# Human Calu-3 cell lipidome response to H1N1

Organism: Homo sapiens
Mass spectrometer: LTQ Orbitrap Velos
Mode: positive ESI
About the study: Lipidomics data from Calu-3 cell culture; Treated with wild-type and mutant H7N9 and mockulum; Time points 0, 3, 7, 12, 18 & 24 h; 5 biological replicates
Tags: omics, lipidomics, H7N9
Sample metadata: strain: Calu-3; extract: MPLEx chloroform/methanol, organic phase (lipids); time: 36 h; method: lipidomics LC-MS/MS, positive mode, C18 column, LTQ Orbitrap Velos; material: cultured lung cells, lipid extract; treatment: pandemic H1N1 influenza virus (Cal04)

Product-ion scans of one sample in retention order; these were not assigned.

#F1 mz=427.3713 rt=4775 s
{101.058, 535} {111.043, 999} {129.053, 685} {139.110, 53} {147.063, 62} {185.114, 59} {203.125, 56} {234.108, 63} {269.207, 52} {300.949, 42} {312.919, 69}

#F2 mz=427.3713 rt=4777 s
{129.040, 109} {185.085, 56} {269.137, 999} {287.184, 242} {315.154, 77} {367.041, 125} {409.297, 171} {410.200, 73}

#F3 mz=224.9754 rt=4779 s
{98.038, 161} {99.863, 78} {145.116, 76} {155.027, 65} {160.069, 57} {164.065, 97} {168.198, 246} {179.146, 66} {183.105, 370} {188.963, 98} {192.186, 122} {206.199, 98} {207.102, 999} {210.214, 42}

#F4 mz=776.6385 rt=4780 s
{184.014, 999} {185.050, 86} {248.235, 46} {392.343, 155} {473.886, 53} {591.617, 105} {620.824, 79} {635.591, 75} {691.804, 43} {714.715, 48} {717.911, 79} {733.528, 153} {758.817, 202} {759.725, 95}

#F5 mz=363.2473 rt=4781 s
{139.995, 102} {149.021, 525} {220.944, 718} {222.973, 154} {224.975, 98} {242.941, 919} {251.043, 173} {262.991, 879} {264.995, 188} {266.998, 732} {302.972, 173} {305.037, 999} {307.105, 131} {345.215, 88}

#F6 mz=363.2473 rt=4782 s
{99.138, 221} {148.914, 127} {246.262, 64} {247.110, 999} {265.101, 241} {302.897, 489} {304.036, 69} {305.015, 394} {307.083, 100} {317.191, 118} {321.138, 74} {327.185, 67} {345.110, 409} {346.132, 100}

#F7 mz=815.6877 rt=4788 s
{161.931, 39} {184.002, 793} {545.464, 51} {558.813, 38} {559.448, 110} {715.506, 33} {754.303, 39} {755.589, 120} {756.847, 34} {757.629, 67} {797.617, 328} {798.642, 256} {807.471, 120} {815.690, 999}

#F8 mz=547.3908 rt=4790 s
{305.068, 999} {323.117, 185} {417.054, 85} {435.260, 584} {487.272, 75} {489.241, 110} {529.499, 298} {530.346, 355} {530.989, 44}

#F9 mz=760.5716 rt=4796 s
{183.967, 999} {505.256, 43} {547.329, 64} {619.710, 53} {702.521, 69} {742.552, 65} {743.495, 102}

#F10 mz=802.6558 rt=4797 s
{184.015, 999} {784.777, 52}

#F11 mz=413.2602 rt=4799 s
{129.076, 53} {171.083, 45} {255.176, 112} {269.180, 53} {301.187, 999} {313.191, 66} {353.214, 171} {355.105, 93} {371.112, 79} {377.146, 73} {385.285, 49} {394.685, 82} {395.378, 419} {396.247, 104}

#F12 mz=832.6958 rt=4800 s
{184.005, 999} {185.122, 137} {186.035, 53} {355.045, 54} {772.588, 48} {773.612, 75} {814.712, 227} {815.634, 78}

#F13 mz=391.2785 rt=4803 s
{113.096, 244} {149.006, 847} {167.011, 182} {261.060, 222} {279.125, 999}

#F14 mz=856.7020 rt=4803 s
{183.951, 999}

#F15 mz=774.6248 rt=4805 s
{183.988, 999} {184.996, 72} {731.706, 70} {756.817, 92}

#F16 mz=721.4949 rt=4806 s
{183.982, 999} {185.064, 148} {536.760, 47} {633.460, 48} {635.998, 60} {661.340, 240} {662.659, 74} {663.300, 46} {675.544, 54} {686.239, 60} {691.563, 49} {702.795, 113} {703.620, 267} {704.541, 165}

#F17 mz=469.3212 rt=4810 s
{281.179, 123} {329.168, 653} {330.238, 259} {337.150, 152} {359.056, 271} {409.232, 978} {410.201, 279} {411.121, 317} {427.215, 175} {433.372, 171} {451.144, 999} {452.293, 544} {453.146, 159} {460.434, 370}

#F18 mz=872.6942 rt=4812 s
{183.984, 999} {464.409, 142} {492.506, 105} {573.683, 99} {575.461, 99} {577.802, 81} {687.749, 122} {731.728, 89} {812.015, 82} {813.506, 259} {814.477, 109} {850.967, 89} {854.678, 162} {855.666, 607}

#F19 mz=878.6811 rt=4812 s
{95.084, 72} {97.100, 158} {109.100, 42} {111.115, 65} {124.998, 66} {146.980, 602} {184.071, 999} {673.635, 59} {695.622, 53} {819.613, 79}

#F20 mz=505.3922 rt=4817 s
{363.364, 101} {379.264, 73} {393.220, 60} {411.361, 66} {417.397, 93} {445.061, 403} {446.103, 110} {447.287, 389} {449.411, 83} {459.342, 61} {460.402, 74} {487.328, 999} {488.286, 585} {496.582, 88}

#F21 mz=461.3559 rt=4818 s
{95.084, 103} {109.099, 97} {121.100, 98} {123.115, 55} {137.998, 140} {149.021, 499} {161.998, 85} {179.024, 242} {222.973, 999} {223.975, 352} {224.975, 209} {255.144, 49} {403.222, 65} {459.182, 156}

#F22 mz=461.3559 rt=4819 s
{99.135, 108} {155.141, 168} {289.157, 459} {303.183, 217} {321.206, 183} {387.154, 138} {401.253, 602} {403.266, 844} {405.214, 147} {416.878, 113} {419.405, 160} {425.317, 136} {443.324, 999} {444.261, 460}

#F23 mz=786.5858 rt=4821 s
{184.044, 999} {563.343, 52} {701.664, 40} {726.396, 66} {768.784, 230}

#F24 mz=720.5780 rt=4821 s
{184.035, 999} {579.516, 51} {660.548, 47} {662.635, 52} {698.977, 55} {702.480, 111} {703.274, 102}

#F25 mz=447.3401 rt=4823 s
{85.017, 79} {99.060, 67} {141.061, 565} {289.082, 999} {307.200, 297} {387.220, 59} {389.116, 61} {429.267, 165}

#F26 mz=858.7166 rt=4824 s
{183.979, 999} {184.997, 57} {840.620, 53} {841.605, 88}

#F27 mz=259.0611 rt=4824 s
{90.054, 11} {114.912, 68} {116.966, 36} {117.028, 7} {121.027, 25} {156.958, 54} {157.059, 8} {174.851, 7} {175.108, 12} {217.015, 120} {217.115, 9} {230.244, 12} {241.154, 11} {259.062, 999}

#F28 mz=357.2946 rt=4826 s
{95.084, 71} {109.100, 64} {115.037, 999} {135.116, 92} {209.076, 62} {224.973, 85} {272.913, 71} {285.005, 64} {287.003, 166} {290.921, 95} {314.923, 104} {315.165, 77} {332.933, 111} {357.300, 93}

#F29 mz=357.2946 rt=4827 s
{112.976, 200} {115.052, 474} {133.058, 279} {227.232, 131} {245.192, 999} {247.233, 121} {265.198, 160} {283.275, 121} {297.217, 503} {315.199, 127} {321.233, 113} {339.242, 663} {340.252, 246} {348.040, 96}

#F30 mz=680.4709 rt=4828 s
{567.467, 100} {568.324, 181} {595.181, 194} {618.711, 99} {620.302, 515} {621.364, 96} {622.359, 154} {624.520, 625} {638.624, 142} {644.505, 108} {645.413, 87} {661.903, 266} {662.559, 950} {663.504, 999}

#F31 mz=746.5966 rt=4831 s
{183.985, 999} {547.408, 115} {605.614, 326} {703.386, 48} {728.587, 86} {729.605, 115}

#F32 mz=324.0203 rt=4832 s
{263.267, 41} {263.920, 999} {264.934, 450} {266.145, 54} {281.164, 49} {305.324, 81} {306.230, 130} {307.099, 60}

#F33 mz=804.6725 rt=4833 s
{183.977, 999} {442.681, 52} {591.439, 142} {663.595, 91} {744.507, 51} {745.657, 45} {775.615, 46} {786.698, 193} {787.612, 117} {788.387, 51}

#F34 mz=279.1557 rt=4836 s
{148.996, 260} {167.090, 165} {191.068, 72} {197.246, 69} {201.103, 100} {204.862, 832} {219.091, 180} {221.078, 119} {233.290, 153} {237.297, 100} {243.233, 112} {251.133, 106} {261.170, 999} {262.221, 70}

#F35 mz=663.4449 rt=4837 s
{439.197, 130} {495.259, 999} {551.320, 715} {607.382, 204}

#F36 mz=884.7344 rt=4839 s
{183.980, 999} {824.603, 56} {825.801, 80} {866.971, 95} {867.598, 104}

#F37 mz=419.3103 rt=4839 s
{109.100, 91} {117.068, 59} {121.099, 47} {135.078, 227} {149.021, 999} {206.963, 45} {207.967, 69} {222.971, 46} {275.969, 80} {318.965, 51} {359.043, 50} {360.834, 332} {361.167, 119} {401.249, 74}

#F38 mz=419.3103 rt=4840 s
{85.104, 46} {127.065, 521} {148.973, 147} {166.897, 45} {221.113, 40} {275.087, 999} {293.159, 275} {359.149, 156} {360.188, 42} {361.155, 115} {377.105, 49} {401.276, 311} {402.314, 166}

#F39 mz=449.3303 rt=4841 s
{141.063, 112} {289.189, 156} {290.153, 133} {291.215, 141} {319.259, 108} {389.092, 495} {389.956, 151} {391.160, 702} {392.290, 106} {405.205, 176} {413.206, 131} {431.423, 999} {432.266, 259} {440.766, 143}

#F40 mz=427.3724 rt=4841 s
{95.084, 79} {101.058, 665} {109.099, 68} {111.043, 999} {121.099, 56} {129.053, 454} {139.109, 59} {147.064, 42} {185.115, 68} {203.125, 48} {234.108, 49} {300.948, 73} {312.918, 113} {324.318, 54}

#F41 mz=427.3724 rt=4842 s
{128.956, 136} {185.088, 49} {269.135, 999} {287.202, 198} {315.267, 83} {367.128, 114} {369.204, 45} {409.268, 149} {410.302, 80}

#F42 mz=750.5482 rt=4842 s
{184.071, 999} {185.074, 214} {186.075, 75} {316.899, 40} {387.283, 69} {398.989, 101} {399.991, 90} {400.991, 188}

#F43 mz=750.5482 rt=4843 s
{184.034, 945} {185.030, 327} {364.280, 586} {387.301, 658} {390.227, 999} {392.324, 207} {691.107, 156} {691.890, 543} {692.780, 608} {707.571, 489} {732.125, 148} {732.791, 521} {733.618, 335} {740.667, 156}

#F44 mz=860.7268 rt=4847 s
{184.003, 999} {185.040, 136} {575.527, 57} {591.794, 72} {604.467, 76} {675.705, 65} {701.615, 60} {719.712, 123} {739.090, 55} {748.680, 52} {772.954, 68} {802.225, 75} {842.605, 220} {843.660, 507}

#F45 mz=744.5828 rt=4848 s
{184.085, 720} {603.567, 999} {604.245, 40} {684.508, 166} {685.565, 77} {686.453, 42} {700.512, 40} {726.110, 147} {726.981, 142} {727.672, 60} {734.997, 44}

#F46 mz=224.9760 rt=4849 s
{123.085, 76} {124.039, 96} {165.127, 53} {168.183, 221} {179.086, 391} {181.974, 172} {183.179, 179} {183.942, 138} {189.174, 58} {197.215, 89} {207.085, 999}

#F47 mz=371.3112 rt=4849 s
{95.085, 75} {101.058, 435} {104.991, 78} {106.085, 135} {111.042, 942} {116.966, 508} {129.053, 700} {133.084, 148} {147.064, 90} {195.033, 999} {268.259, 218} {285.006, 273} {285.902, 180} {371.316, 165}

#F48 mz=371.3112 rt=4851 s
{128.985, 236} {147.020, 177} {241.139, 258} {259.170, 999} {311.064, 110} {329.140, 48} {353.208, 172} {354.244, 98} {355.087, 392}

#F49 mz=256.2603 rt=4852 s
{128.138, 76} {153.112, 51} {162.198, 92} {181.115, 53} {196.074, 524} {197.139, 85} {198.104, 133} {200.125, 82} {210.158, 155} {213.057, 77} {214.203, 92} {220.260, 115} {238.151, 999} {239.116, 834}

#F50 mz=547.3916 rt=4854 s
{305.094, 999} {323.076, 195} {435.312, 619} {487.292, 135} {489.302, 118} {529.466, 344} {530.411, 522}

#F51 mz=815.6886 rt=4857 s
{184.023, 999} {483.322, 59} {488.981, 153} {558.768, 59} {559.408, 57} {597.247, 68} {629.461, 65} {717.921, 60} {718.591, 57} {753.736, 110} {755.411, 125} {756.098, 62} {797.707, 479} {798.592, 203}

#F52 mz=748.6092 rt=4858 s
{183.994, 999} {184.983, 100} {364.249, 144} {385.379, 51} {563.616, 80} {607.592, 99} {688.311, 92} {690.223, 52} {691.015, 50} {705.558, 44} {730.707, 120} {731.581, 150}

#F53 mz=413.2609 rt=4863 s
{171.057, 17} {252.958, 11} {255.214, 16} {269.299, 30} {301.121, 248} {313.225, 19} {353.320, 43} {355.164, 23} {367.313, 16} {371.099, 14} {377.261, 17} {395.253, 117} {396.284, 30} {413.265, 999}

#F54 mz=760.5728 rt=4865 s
{183.990, 999} {505.173, 45} {547.293, 68} {619.735, 82} {700.375, 43} {702.417, 52} {742.739, 129} {743.596, 111}

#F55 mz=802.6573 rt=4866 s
{184.067, 999} {742.648, 41} {759.686, 81} {784.496, 121} {785.369, 81} {793.818, 52}

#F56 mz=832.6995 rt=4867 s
{183.953, 999} {184.989, 90} {355.115, 100} {576.482, 85} {577.119, 42} {706.899, 42} {742.935, 51} {745.712, 42} {754.706, 58} {772.610, 145} {774.248, 96} {790.433, 54} {800.621, 47} {814.655, 100}

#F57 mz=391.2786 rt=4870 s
{113.059, 279} {148.977, 782} {166.990, 163} {261.019, 232} {279.094, 999} {373.366, 59}

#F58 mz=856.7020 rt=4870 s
{184.018, 999} {838.704, 55}

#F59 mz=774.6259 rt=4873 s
{183.980, 999} {185.023, 44} {731.727, 70} {738.527, 52} {756.607, 205} {757.699, 44}

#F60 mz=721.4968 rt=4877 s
{121.063, 43} {133.084, 193} {184.071, 999} {185.074, 213} {186.075, 56} {247.202, 101} {291.228, 104}

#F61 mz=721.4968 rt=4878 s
{184.053, 116} {335.348, 49} {579.335, 50} {661.636, 62} {663.422, 49} {664.343, 62} {704.324, 145} {705.479, 999}

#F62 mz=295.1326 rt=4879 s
{109.100, 321} {123.079, 278} {123.115, 252} {137.998, 322} {179.024, 999} {193.029, 204} {207.096, 334} {207.965, 260} {222.977, 207} {224.974, 346} {225.041, 189} {251.986, 413} {277.162, 205} {277.208, 583}

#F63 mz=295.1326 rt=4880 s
{177.209, 63} {179.081, 55} {181.156, 48} {193.139, 46} {209.182, 43} {231.255, 55} {235.111, 167} {237.181, 223} {249.252, 74} {252.244, 54} {253.106, 113} {263.096, 97} {277.163, 999} {278.253, 167}

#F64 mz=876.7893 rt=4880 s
{95.084, 259} {97.100, 161} {109.100, 203} {111.079, 54} {111.115, 66} {121.099, 105} {123.115, 88} {135.115, 82} {146.979, 205} {184.071, 999} {186.075, 54} {265.249, 84} {577.510, 186} {603.524, 106}

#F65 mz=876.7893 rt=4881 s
{575.559, 69} {577.580, 999} {579.586, 44} {603.578, 345} {605.751, 83} {621.649, 44} {817.633, 801} {818.702, 82} {858.555, 95} {859.324, 52} {859.924, 193}

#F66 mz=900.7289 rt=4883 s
{184.046, 779} {490.466, 92} {492.580, 142} {521.442, 96} {601.674, 640} {603.582, 189} {654.787, 89} {762.338, 139} {841.521, 478} {865.065, 87} {865.930, 90} {882.832, 999} {883.845, 785} {884.972, 142}

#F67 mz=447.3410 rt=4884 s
{99.121, 80} {141.048, 679} {149.042, 77} {289.128, 999} {307.143, 398} {387.172, 68} {389.161, 81} {429.393, 144} {430.121, 59}

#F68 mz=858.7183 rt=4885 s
{183.968, 999} {184.987, 52} {841.745, 62}

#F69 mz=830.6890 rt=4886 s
{184.001, 999} {812.381, 41}

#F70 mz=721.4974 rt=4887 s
{184.072, 999} {185.118, 87} {437.194, 53} {489.417, 53} {533.508, 59} {595.548, 83} {636.083, 63} {661.168, 303} {662.899, 174} {677.285, 134} {685.106, 62} {702.652, 83} {703.481, 457} {704.581, 146}

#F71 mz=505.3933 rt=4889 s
{263.896, 80} {409.207, 85} {423.225, 82} {431.452, 98} {445.198, 494} {446.003, 174} {447.241, 328} {459.371, 124} {461.926, 101} {469.555, 127} {487.355, 999} {488.329, 618} {496.881, 405} {505.388, 895}

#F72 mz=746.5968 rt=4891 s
{183.982, 999} {547.320, 110} {605.551, 313} {728.671, 60} {729.635, 99} {746.607, 146}

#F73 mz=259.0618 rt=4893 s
{125.106, 111} {159.091, 103} {175.116, 110} {189.135, 136} {196.192, 214} {199.123, 443} {200.834, 397} {215.982, 105} {217.069, 360} {227.190, 103} {230.230, 123} {240.269, 153} {241.201, 999} {242.146, 410}

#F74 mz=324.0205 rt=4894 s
{263.947, 999} {265.037, 494} {282.119, 43} {306.261, 157} {307.056, 81}

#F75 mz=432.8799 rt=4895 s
{208.955, 65} {210.934, 75} {318.999, 129} {320.914, 999} {322.910, 683} {414.396, 65} {415.342, 192}

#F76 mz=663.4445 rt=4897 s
{439.197, 122} {495.259, 999} {551.320, 696} {607.382, 189}

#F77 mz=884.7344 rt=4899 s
{183.992, 999} {824.654, 93} {825.776, 54} {866.443, 51} {867.518, 66}

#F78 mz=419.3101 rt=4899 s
{109.099, 91} {117.068, 116} {135.079, 282} {135.114, 59} {149.021, 999} {205.961, 51} {207.967, 105} {222.971, 70} {264.982, 59} {275.968, 67} {318.965, 105} {360.834, 409} {361.165, 81} {370.725, 53}

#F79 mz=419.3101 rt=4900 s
{127.105, 387} {149.025, 97} {275.099, 999} {293.158, 332} {359.046, 140} {360.021, 59} {361.206, 64} {373.449, 41} {383.285, 43} {401.295, 367} {402.261, 99}

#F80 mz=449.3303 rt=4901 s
{109.100, 180} {149.021, 224} {179.023, 622} {224.975, 692} {253.816, 181} {263.998, 208} {264.979, 227} {265.979, 411} {266.005, 323} {266.982, 999} {289.890, 178} {304.941, 421} {331.299, 185} {431.322, 229}

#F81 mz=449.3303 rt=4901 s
{178.989, 152} {290.251, 138} {291.096, 143} {367.351, 100} {389.102, 369} {390.138, 192} {391.168, 616} {392.361, 134} {393.315, 103} {405.714, 174} {407.166, 95} {408.239, 94} {431.318, 999} {432.212, 192}

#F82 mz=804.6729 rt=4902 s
{184.011, 999} {185.225, 47} {591.438, 86} {663.592, 49} {762.086, 41} {786.659, 154} {787.746, 89}

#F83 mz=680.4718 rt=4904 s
{352.270, 91} {518.214, 68} {595.124, 115} {606.328, 115} {617.290, 93} {619.330, 114} {620.185, 218} {621.038, 85} {622.165, 216} {624.508, 815} {648.905, 102} {661.703, 114} {662.563, 999} {663.579, 577}

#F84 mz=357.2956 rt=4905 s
{115.037, 999} {121.100, 101} {207.958, 68} {209.075, 76} {224.976, 77} {272.914, 84} {273.972, 67} {285.004, 64} {287.003, 273} {296.288, 69} {296.918, 137} {314.924, 84} {315.008, 137} {332.932, 111}

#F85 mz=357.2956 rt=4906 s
{115.041, 304} {133.124, 74} {227.131, 238} {245.125, 999} {265.258, 73} {269.189, 116} {297.106, 210} {298.142, 68} {299.097, 75} {313.166, 100} {314.241, 102} {315.229, 66} {339.210, 643} {340.309, 192}

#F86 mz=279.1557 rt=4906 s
{95.084, 274} {109.099, 242} {121.100, 188} {135.115, 225} {137.131, 202} {149.021, 999} {201.043, 201} {205.970, 291} {207.971, 341} {218.905, 304} {219.037, 547} {222.972, 304} {236.999, 267} {261.216, 179}

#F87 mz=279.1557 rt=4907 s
{127.014, 76} {149.158, 271} {165.195, 127} {167.000, 192} {205.030, 739} {218.993, 386} {221.109, 150} {233.263, 229} {235.100, 75} {236.068, 58} {237.126, 210} {251.191, 149} {261.066, 999} {262.092, 324}

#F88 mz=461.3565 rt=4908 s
{106.891, 52} {109.100, 91} {123.115, 60} {137.999, 185} {149.021, 502} {161.998, 65} {179.024, 274} {222.973, 999} {223.975, 345} {224.976, 145} {403.224, 84} {443.430, 59} {457.165, 70} {459.183, 220}

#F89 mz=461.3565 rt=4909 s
{141.136, 192} {155.197, 332} {289.153, 513} {303.236, 315} {307.202, 153} {387.251, 259} {401.182, 329} {402.084, 139} {403.273, 634} {418.214, 115} {443.419, 999} {444.339, 269} {452.296, 253} {453.235, 169}

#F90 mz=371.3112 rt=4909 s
{101.058, 360} {104.990, 81} {106.085, 137} {111.043, 858} {116.967, 208} {129.053, 775} {133.084, 239} {147.063, 124} {195.033, 999} {268.259, 196} {285.006, 242} {285.902, 149} {329.079, 80} {355.064, 172}

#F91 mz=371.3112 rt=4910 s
{129.022, 240} {147.012, 224} {241.086, 306} {259.123, 999} {268.313, 57} {311.007, 105} {328.973, 71} {353.217, 209} {354.383, 85} {355.100, 317}
